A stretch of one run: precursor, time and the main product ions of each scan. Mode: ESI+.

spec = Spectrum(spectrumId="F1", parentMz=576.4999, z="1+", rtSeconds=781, msms=[(279.150, 310), (491.162, 43), (517.162, 64), (541.337, 96), (558.399, 124), (559.351, 999)])

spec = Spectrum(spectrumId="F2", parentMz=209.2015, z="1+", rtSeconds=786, msms=[(83.060, 65), (119.092, 71), (139.054, 139), (148.981, 677), (151.041, 55), (166.978, 271), (167.940, 70), (182.229, 149), (191.004, 999)])

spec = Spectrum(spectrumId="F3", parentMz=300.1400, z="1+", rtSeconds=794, msms=[(126.083, 54), (166.195, 58), (200.090, 62), (213.143, 97), (215.001, 66), (240.876, 312), (246.157, 56), (268.240, 146), (282.251, 922), (283.178, 999)])

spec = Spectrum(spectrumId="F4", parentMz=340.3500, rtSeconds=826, msms=[(304.278, 348), (305.288, 462), (322.310, 454), (323.283, 999), (340.355, 57)])

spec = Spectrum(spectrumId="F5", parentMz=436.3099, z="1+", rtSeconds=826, msms=[(376.289, 999), (394.300, 151), (436.310, 874)])

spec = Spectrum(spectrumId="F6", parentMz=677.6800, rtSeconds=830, msms=[(184.074, 999), (185.078, 101), (338.969, 144), (339.346, 55)])

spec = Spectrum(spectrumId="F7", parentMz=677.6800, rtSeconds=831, msms=[(322.258, 65), (338.276, 562), (339.309, 999), (340.322, 499)])

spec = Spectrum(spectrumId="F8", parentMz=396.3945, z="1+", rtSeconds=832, msms=[(114.875, 450), (160.010, 586), (172.006, 846), (174.020, 598), (177.053, 445), (185.999, 486), (186.021, 999), (200.039, 687), (355.126, 694), (376.293, 639)])

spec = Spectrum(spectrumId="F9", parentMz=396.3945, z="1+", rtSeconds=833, msms=[(283.110, 175), (298.032, 162), (336.214, 161), (337.140, 279), (338.290, 269), (351.224, 139), (360.362, 302), (376.290, 182), (378.162, 999), (379.207, 619)])

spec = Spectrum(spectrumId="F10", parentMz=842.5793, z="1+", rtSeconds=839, msms=[(505.252, 470), (509.946, 294), (574.590, 257), (716.547, 276), (757.354, 959), (798.073, 272), (806.460, 242), (808.401, 318), (823.711, 262), (824.539, 999)])

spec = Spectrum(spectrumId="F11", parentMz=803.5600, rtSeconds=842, msms=[(203.049, 59), (204.074, 49), (219.112, 999), (220.120, 793), (221.129, 170), (730.412, 94), (784.386, 41), (785.421, 90), (786.355, 353)])

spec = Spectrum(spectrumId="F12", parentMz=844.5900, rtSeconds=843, msms=[(183.926, 352), (731.357, 331), (759.141, 459), (760.023, 318), (786.514, 393), (788.423, 999), (792.125, 327), (825.607, 275), (826.446, 903), (827.369, 623)])

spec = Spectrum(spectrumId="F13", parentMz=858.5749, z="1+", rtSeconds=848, msms=[(639.764, 999), (673.500, 372), (713.301, 575), (740.113, 781), (773.208, 991), (774.059, 343), (799.364, 477), (800.419, 328), (840.647, 616), (841.554, 596)])

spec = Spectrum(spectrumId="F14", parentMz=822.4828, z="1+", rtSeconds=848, msms=[(184.074, 166), (280.978, 18), (403.216, 18), (491.691, 19), (507.035, 16), (548.271, 56), (558.525, 17), (604.319, 67), (766.440, 142), (822.486, 999)])

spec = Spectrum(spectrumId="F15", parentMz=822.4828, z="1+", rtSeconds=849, msms=[(184.113, 135), (386.124, 154), (604.240, 592), (737.233, 240), (762.477, 189), (763.529, 228), (764.565, 159), (766.354, 999), (804.578, 323), (805.591, 263)])

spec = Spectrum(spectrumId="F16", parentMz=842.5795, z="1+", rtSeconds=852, msms=[(706.329, 162), (740.204, 165), (757.282, 999), (766.583, 158), (779.429, 147), (782.475, 135), (783.780, 186), (798.178, 116), (808.742, 140), (824.595, 427)])

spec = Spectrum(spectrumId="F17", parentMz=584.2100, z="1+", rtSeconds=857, msms=[(237.079, 999), (238.080, 320), (239.076, 540), (311.099, 53), (313.096, 55)])

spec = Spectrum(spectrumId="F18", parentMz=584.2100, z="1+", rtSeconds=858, msms=[(236.998, 188), (238.030, 73), (239.030, 133), (371.138, 47), (535.004, 999)])

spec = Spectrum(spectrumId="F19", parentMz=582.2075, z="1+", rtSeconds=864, msms=[(237.096, 491), (311.090, 55), (371.028, 90), (532.228, 81), (533.084, 999), (565.363, 40)])

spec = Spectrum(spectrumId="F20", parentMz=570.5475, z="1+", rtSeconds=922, msms=[(134.971, 97), (148.976, 73), (225.090, 459), (254.175, 187), (271.236, 69), (272.186, 999), (328.226, 122), (371.153, 63), (496.447, 103), (553.341, 70)])

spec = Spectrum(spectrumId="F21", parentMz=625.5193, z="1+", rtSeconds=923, msms=[(91.054, 347), (95.085, 513), (105.070, 278), (109.101, 283), (119.085, 362), (121.101, 300), (133.101, 378), (203.180, 273), (339.289, 999), (625.514, 748)])

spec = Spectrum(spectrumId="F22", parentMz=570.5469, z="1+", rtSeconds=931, msms=[(135.053, 99), (149.031, 59), (151.010, 54), (225.148, 525), (254.236, 234), (271.285, 98), (272.267, 999), (328.285, 163), (496.479, 164), (514.323, 58)])

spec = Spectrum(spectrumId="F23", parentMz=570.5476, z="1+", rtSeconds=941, msms=[(123.036, 60), (134.987, 100), (149.034, 60), (225.160, 423), (254.251, 200), (272.264, 999), (328.302, 159), (371.134, 48), (496.431, 145), (514.390, 113)])

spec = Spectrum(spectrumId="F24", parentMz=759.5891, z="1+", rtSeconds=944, msms=[(183.985, 917), (281.046, 450), (430.103, 438), (674.159, 412), (700.427, 999), (701.508, 337), (730.509, 329), (741.313, 631), (742.684, 561), (751.188, 540)])

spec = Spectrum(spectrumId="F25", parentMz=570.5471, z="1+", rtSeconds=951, msms=[(123.033, 67), (135.012, 119), (137.090, 59), (149.014, 62), (225.119, 502), (254.224, 221), (271.275, 86), (272.230, 999), (328.333, 167), (496.462, 127)])

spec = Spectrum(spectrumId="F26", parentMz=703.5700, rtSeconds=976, msms=[(184.023, 999), (184.992, 309), (185.988, 95), (684.539, 56), (685.511, 122)])

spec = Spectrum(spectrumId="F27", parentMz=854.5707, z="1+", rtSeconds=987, msms=[(183.983, 999), (526.248, 55), (760.547, 130), (794.346, 79), (795.477, 84), (796.576, 104), (837.395, 293)])

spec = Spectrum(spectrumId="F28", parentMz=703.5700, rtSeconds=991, msms=[(183.946, 999), (184.953, 331), (186.012, 127), (685.451, 160)])

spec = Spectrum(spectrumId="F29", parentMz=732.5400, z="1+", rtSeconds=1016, msms=[(183.972, 999), (184.952, 290), (185.965, 101), (591.400, 54)])

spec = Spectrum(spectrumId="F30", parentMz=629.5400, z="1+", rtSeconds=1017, msms=[(269.203, 61), (270.235, 62), (341.311, 706), (342.303, 999), (343.291, 390)])

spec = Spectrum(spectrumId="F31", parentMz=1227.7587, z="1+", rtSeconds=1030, msms=[(603.598, 470), (607.179, 234), (727.354, 167), (882.599, 142), (901.502, 999), (907.594, 178), (1041.383, 183), (1142.582, 581), (1144.530, 136), (1185.200, 182)])

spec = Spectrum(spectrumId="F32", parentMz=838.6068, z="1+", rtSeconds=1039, msms=[(502.380, 52), (524.403, 46), (653.521, 999), (753.483, 41), (778.519, 140), (779.469, 77), (780.549, 372), (803.501, 49), (820.721, 42)])

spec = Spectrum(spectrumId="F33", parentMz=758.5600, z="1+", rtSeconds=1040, msms=[(184.074, 999), (185.077, 233), (186.078, 93)])

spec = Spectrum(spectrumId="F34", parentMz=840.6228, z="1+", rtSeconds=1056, msms=[(502.330, 90), (654.612, 50), (655.556, 168), (781.364, 148), (782.471, 999), (796.826, 50), (822.341, 89), (823.576, 66)])

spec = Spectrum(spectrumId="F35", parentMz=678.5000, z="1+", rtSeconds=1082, msms=[(95.085, 41), (184.074, 93), (535.473, 103), (536.476, 136), (537.479, 999)])

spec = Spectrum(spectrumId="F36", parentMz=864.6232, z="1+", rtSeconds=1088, msms=[(520.473, 73), (521.510, 84), (522.504, 144), (540.504, 43), (806.512, 999), (846.572, 584)])

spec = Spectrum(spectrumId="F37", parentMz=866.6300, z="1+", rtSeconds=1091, msms=[(807.444, 119), (808.483, 999), (828.512, 283), (829.508, 102), (834.653, 43), (848.583, 178)])

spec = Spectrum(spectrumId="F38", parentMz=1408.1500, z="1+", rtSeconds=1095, msms=[(703.580, 853), (704.542, 999), (705.538, 204), (886.648, 513), (887.603, 701), (888.569, 205)])

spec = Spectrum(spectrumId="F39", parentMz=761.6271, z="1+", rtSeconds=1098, msms=[(184.074, 999), (444.219, 127), (462.795, 55), (478.329, 135), (485.240, 63), (502.500, 120), (520.509, 66), (526.329, 253), (599.500, 69), (682.450, 126)])

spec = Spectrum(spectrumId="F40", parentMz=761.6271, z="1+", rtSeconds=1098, msms=[(183.964, 258), (478.314, 339), (502.369, 178), (526.364, 303), (599.446, 247), (609.812, 297), (634.028, 999), (702.521, 188), (732.364, 261), (743.540, 345)])

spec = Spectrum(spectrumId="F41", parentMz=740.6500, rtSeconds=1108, msms=[(183.977, 699), (184.995, 180), (186.017, 69), (462.924, 51), (480.385, 61), (520.528, 95), (555.585, 87), (710.712, 999), (711.599, 63), (722.591, 123)])

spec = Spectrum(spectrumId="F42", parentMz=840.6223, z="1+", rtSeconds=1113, msms=[(146.981, 212), (184.074, 999), (390.997, 160), (480.301, 157), (483.282, 182), (538.575, 235), (572.475, 271), (718.515, 174), (755.487, 154), (781.514, 267)])

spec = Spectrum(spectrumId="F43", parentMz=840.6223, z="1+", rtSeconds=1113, msms=[(655.521, 139), (755.476, 155), (780.479, 83), (781.518, 202), (782.500, 999)])

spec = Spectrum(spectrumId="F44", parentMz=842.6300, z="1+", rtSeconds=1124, msms=[(783.483, 279), (784.524, 999), (804.502, 540), (805.521, 169)])

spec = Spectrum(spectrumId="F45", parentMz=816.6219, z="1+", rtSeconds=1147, msms=[(184.074, 999), (379.015, 64), (502.329, 102), (504.350, 104), (505.353, 79), (511.275, 64), (551.253, 56), (591.709, 67), (704.857, 66), (797.548, 63)])

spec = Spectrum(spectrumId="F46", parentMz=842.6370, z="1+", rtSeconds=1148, msms=[(184.011, 144), (502.385, 74), (657.230, 81), (659.521, 71), (782.443, 104), (783.513, 390), (784.546, 999)])

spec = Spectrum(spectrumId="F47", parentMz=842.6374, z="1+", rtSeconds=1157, msms=[(146.982, 202), (157.798, 52), (173.847, 60), (184.073, 999), (226.053, 63), (520.222, 58), (608.688, 55), (637.517, 64), (659.500, 339), (717.042, 65)])

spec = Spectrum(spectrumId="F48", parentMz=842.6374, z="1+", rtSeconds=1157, msms=[(184.003, 65), (502.296, 55), (657.585, 69), (659.499, 102), (782.578, 87), (783.469, 817), (784.525, 999), (810.554, 68)])

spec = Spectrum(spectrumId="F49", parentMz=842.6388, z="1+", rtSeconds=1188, msms=[(184.126, 152), (528.254, 144), (657.562, 209), (701.624, 149), (782.599, 216), (783.546, 999), (784.621, 906), (810.640, 224), (824.659, 162), (825.560, 116)])

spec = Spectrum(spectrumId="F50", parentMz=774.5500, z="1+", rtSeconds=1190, msms=[(183.975, 521), (184.994, 108), (385.209, 335), (390.214, 999), (649.504, 41), (650.465, 44), (756.465, 153)])

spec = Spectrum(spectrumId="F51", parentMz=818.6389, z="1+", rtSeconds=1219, msms=[(184.088, 107), (676.169, 42), (677.273, 45), (758.506, 45), (759.471, 208), (760.497, 999)])

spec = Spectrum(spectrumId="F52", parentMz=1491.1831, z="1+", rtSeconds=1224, msms=[(731.486, 558), (760.477, 855), (774.504, 91), (943.494, 999)])

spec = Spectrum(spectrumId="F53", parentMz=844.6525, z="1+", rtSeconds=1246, msms=[(106.137, 67), (184.074, 999), (343.194, 137), (506.365, 152), (507.356, 119), (526.331, 186), (527.331, 82), (552.343, 110), (553.360, 93), (591.322, 63)])

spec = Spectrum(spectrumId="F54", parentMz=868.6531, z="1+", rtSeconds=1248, msms=[(464.284, 74), (502.238, 433), (504.401, 42), (506.334, 160), (584.172, 215), (588.382, 44), (603.530, 62), (808.506, 519), (809.466, 339), (810.518, 999)])

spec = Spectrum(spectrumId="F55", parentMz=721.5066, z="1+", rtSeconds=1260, msms=[(184.139, 366), (283.229, 196), (537.395, 300), (578.678, 295), (579.327, 200), (580.432, 999), (648.790, 223), (663.659, 233), (702.402, 430), (703.516, 310)])

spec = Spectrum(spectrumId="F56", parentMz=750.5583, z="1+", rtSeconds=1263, msms=[(146.982, 634), (184.074, 471), (185.077, 103), (387.290, 154), (495.266, 658), (551.330, 999), (604.539, 162), (607.393, 577), (626.521, 207), (663.456, 127)])

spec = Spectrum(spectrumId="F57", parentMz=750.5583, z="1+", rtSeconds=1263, msms=[(184.000, 48), (364.165, 92), (390.188, 52), (607.307, 98), (625.434, 476), (626.429, 408), (663.332, 999)])

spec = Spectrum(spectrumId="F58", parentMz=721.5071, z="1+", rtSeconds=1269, msms=[(183.996, 999), (185.013, 263), (186.178, 59), (439.426, 41), (547.960, 42), (580.670, 70), (597.551, 156), (661.010, 52), (702.541, 59), (703.678, 132)])

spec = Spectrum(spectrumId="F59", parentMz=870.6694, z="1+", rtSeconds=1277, msms=[(184.074, 999), (341.262, 42), (743.083, 41)])

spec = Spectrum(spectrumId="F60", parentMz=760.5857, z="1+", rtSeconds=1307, msms=[(183.988, 999), (613.467, 60), (635.474, 297), (636.468, 230), (702.469, 45)])

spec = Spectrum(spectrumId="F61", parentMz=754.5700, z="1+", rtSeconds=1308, msms=[(361.232, 195), (362.265, 291), (363.244, 180), (392.273, 714), (393.249, 999), (394.230, 545), (613.506, 95), (695.486, 76), (735.555, 124), (736.529, 358)])

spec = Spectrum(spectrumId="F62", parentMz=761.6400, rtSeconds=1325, msms=[(184.019, 999), (185.025, 248), (186.047, 109), (743.641, 170)])

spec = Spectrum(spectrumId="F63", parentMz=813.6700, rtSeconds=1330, msms=[(183.975, 999), (184.976, 147), (753.450, 194), (794.580, 165), (795.581, 68)])

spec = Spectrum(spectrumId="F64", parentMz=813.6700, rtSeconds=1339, msms=[(183.968, 999), (184.974, 188), (186.067, 65), (753.365, 73), (794.562, 95), (795.612, 146)])

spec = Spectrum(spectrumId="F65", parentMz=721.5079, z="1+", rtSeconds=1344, msms=[(184.073, 999), (185.077, 68), (319.195, 101), (337.274, 54), (403.299, 271), (403.800, 83), (412.304, 427), (412.806, 148), (425.312, 69), (528.312, 57)])

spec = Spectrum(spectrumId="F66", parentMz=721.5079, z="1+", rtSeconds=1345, msms=[(183.993, 767), (337.254, 338), (339.318, 246), (412.379, 999), (425.351, 311), (657.493, 330), (658.492, 335), (661.481, 248), (663.632, 185), (703.633, 413)])

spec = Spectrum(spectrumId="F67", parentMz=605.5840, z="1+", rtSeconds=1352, msms=[(299.238, 801), (300.262, 46), (346.325, 770), (569.530, 46), (570.531, 999), (588.476, 935)])

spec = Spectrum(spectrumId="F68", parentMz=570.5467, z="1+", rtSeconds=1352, msms=[(123.011, 54), (135.006, 109), (149.078, 79), (225.151, 544), (254.285, 265), (271.312, 99), (272.290, 999), (299.225, 411), (328.312, 163), (496.503, 108)])

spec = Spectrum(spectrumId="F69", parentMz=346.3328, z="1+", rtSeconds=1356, msms=[(95.005, 88), (97.041, 72), (120.986, 170), (134.974, 208), (149.022, 94), (158.095, 73), (253.273, 68), (254.262, 576), (271.262, 140), (272.242, 999)])

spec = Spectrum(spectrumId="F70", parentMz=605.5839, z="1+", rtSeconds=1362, msms=[(264.198, 186), (265.315, 111), (299.183, 787), (346.276, 743), (546.052, 48), (569.557, 88), (570.501, 892), (586.566, 103), (587.528, 423), (588.468, 999)])

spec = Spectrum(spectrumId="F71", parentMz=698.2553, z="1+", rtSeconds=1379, msms=[(147.066, 227), (149.045, 333), (207.033, 314), (221.085, 999), (225.043, 428), (239.095, 196), (281.051, 431), (295.103, 308), (299.062, 186), (369.123, 128)])

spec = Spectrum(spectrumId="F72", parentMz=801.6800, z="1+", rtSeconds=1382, msms=[(183.996, 999), (185.018, 179), (782.588, 127), (783.624, 133)])

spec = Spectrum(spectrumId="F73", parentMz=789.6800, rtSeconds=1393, msms=[(183.999, 999), (184.963, 192), (770.569, 177), (771.578, 92)])

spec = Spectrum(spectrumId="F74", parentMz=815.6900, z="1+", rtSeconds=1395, msms=[(184.052, 999), (185.027, 259), (186.093, 86), (797.674, 249)])

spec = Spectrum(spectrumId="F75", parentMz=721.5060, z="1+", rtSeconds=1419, msms=[(184.056, 188), (404.351, 172), (597.494, 204), (633.523, 192), (661.527, 432), (663.675, 332), (685.548, 196), (702.602, 495), (703.610, 999), (704.498, 213)])

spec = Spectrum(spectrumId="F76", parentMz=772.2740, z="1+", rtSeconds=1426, msms=[(147.066, 239), (149.045, 343), (184.074, 124), (207.033, 330), (221.085, 999), (225.043, 429), (239.095, 200), (281.051, 429), (295.103, 200), (299.062, 179)])

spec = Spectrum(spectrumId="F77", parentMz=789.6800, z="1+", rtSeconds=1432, msms=[(183.929, 999), (184.936, 86), (770.576, 65), (771.553, 106)])

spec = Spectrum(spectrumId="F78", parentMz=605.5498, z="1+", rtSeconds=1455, msms=[(247.185, 161), (264.243, 769), (265.241, 739), (267.202, 204), (321.240, 100), (340.336, 91), (341.269, 309), (574.566, 130), (586.557, 999), (587.559, 808)])

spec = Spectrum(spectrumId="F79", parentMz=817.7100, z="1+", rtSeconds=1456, msms=[(183.978, 999), (184.992, 244), (185.960, 84), (799.634, 265)])

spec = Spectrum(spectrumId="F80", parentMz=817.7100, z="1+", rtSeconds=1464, msms=[(184.023, 999), (185.030, 267), (186.036, 91), (799.642, 272)])

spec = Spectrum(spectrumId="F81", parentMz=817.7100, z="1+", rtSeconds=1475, msms=[(184.025, 999), (185.011, 236), (186.042, 63), (799.683, 263)])

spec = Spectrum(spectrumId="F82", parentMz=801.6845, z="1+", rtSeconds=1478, msms=[(183.935, 999), (782.655, 50), (783.611, 286)])

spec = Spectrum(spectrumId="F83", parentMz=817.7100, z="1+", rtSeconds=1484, msms=[(184.041, 999), (185.034, 166), (186.028, 51), (799.685, 242)])

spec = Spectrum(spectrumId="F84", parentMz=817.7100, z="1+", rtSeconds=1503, msms=[(183.962, 999), (184.944, 190), (185.956, 59), (757.573, 64), (799.559, 401), (800.615, 81)])

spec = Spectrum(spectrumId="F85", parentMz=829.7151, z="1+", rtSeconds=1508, msms=[(183.956, 999), (811.646, 319)])

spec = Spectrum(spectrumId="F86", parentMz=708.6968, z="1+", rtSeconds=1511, msms=[(463.241, 58), (523.463, 239), (631.977, 67), (632.669, 777), (648.541, 103), (650.497, 999), (673.675, 93), (689.630, 108), (690.574, 602), (691.525, 479)])

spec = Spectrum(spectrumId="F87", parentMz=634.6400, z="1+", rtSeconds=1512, msms=[(264.175, 450), (265.176, 543), (266.166, 230), (282.165, 70), (283.179, 74), (603.558, 58), (604.519, 146), (615.621, 443), (616.523, 999), (617.195, 52)])

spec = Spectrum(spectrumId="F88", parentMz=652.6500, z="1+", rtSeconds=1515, msms=[(266.284, 90), (280.299, 73), (284.295, 202), (297.280, 63), (298.310, 158), (309.278, 79), (311.293, 82), (354.374, 62), (368.388, 82), (634.649, 999)])

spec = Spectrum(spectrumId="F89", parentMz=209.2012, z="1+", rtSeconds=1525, msms=[(100.118, 186), (125.881, 74), (135.046, 77), (139.029, 269), (148.975, 698), (151.175, 73), (167.123, 595), (167.993, 97), (182.158, 449), (191.028, 999)])

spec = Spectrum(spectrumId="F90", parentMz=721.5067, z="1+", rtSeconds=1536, msms=[(353.263, 128), (633.265, 110), (647.348, 117), (661.462, 203), (662.661, 97), (663.454, 108), (685.469, 255), (702.594, 585), (703.626, 999), (704.547, 281)])

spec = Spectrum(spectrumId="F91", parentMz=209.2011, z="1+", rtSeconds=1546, msms=[(100.139, 150), (139.039, 325), (148.997, 769), (150.989, 71), (153.156, 190), (163.104, 94), (166.937, 571), (177.110, 72), (182.139, 562), (190.990, 999)])

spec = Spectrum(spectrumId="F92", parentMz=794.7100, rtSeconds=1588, msms=[(494.343, 999), (495.331, 937), (496.349, 693), (520.366, 610), (521.371, 836), (522.387, 778), (523.365, 731), (548.408, 700), (549.389, 789), (577.414, 686)])

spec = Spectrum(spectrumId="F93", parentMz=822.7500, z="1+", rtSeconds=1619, msms=[(521.484, 324), (522.465, 999), (523.455, 948), (548.457, 523), (549.481, 750), (550.471, 581), (551.456, 689), (576.502, 393), (577.478, 527), (805.695, 401)])

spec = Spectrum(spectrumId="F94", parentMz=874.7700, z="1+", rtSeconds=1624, msms=[(574.464, 342), (575.443, 459), (576.470, 459), (577.437, 419), (600.426, 158), (601.470, 265), (602.490, 307), (603.473, 322), (856.733, 162), (857.657, 999)])

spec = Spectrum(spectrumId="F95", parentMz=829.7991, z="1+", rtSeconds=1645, msms=[(95.085, 79), (225.221, 107), (272.297, 70), (523.472, 400), (570.547, 999)])

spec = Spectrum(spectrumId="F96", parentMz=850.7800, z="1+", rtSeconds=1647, msms=[(549.464, 330), (550.452, 987), (551.432, 999), (576.491, 541), (577.472, 684), (578.462, 371), (579.463, 395), (604.497, 208), (605.467, 272), (833.672, 275)])

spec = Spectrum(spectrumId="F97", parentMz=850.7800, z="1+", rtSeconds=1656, msms=[(550.490, 612), (551.459, 702), (552.468, 399), (553.471, 429), (575.514, 253), (576.489, 759), (577.472, 999), (578.482, 264), (579.464, 326), (833.673, 228)])

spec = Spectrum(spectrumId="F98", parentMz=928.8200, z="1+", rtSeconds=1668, msms=[(578.431, 246), (579.428, 132), (604.465, 308), (605.455, 265), (628.452, 224), (629.439, 201), (654.456, 156), (655.470, 143), (910.669, 443), (911.673, 999)])

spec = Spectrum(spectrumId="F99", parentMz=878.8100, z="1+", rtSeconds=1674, msms=[(577.539, 322), (578.557, 999), (579.507, 873), (603.563, 149), (604.541, 503), (605.510, 541), (861.760, 205)])

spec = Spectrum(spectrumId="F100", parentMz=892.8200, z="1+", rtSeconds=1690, msms=[(578.458, 164), (579.470, 142), (591.507, 360), (592.487, 999), (593.466, 977), (604.481, 483), (605.490, 538), (618.471, 177), (619.477, 213), (875.725, 263)])

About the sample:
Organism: Homo sapiens
MS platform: LTQ Velos ETD
Sample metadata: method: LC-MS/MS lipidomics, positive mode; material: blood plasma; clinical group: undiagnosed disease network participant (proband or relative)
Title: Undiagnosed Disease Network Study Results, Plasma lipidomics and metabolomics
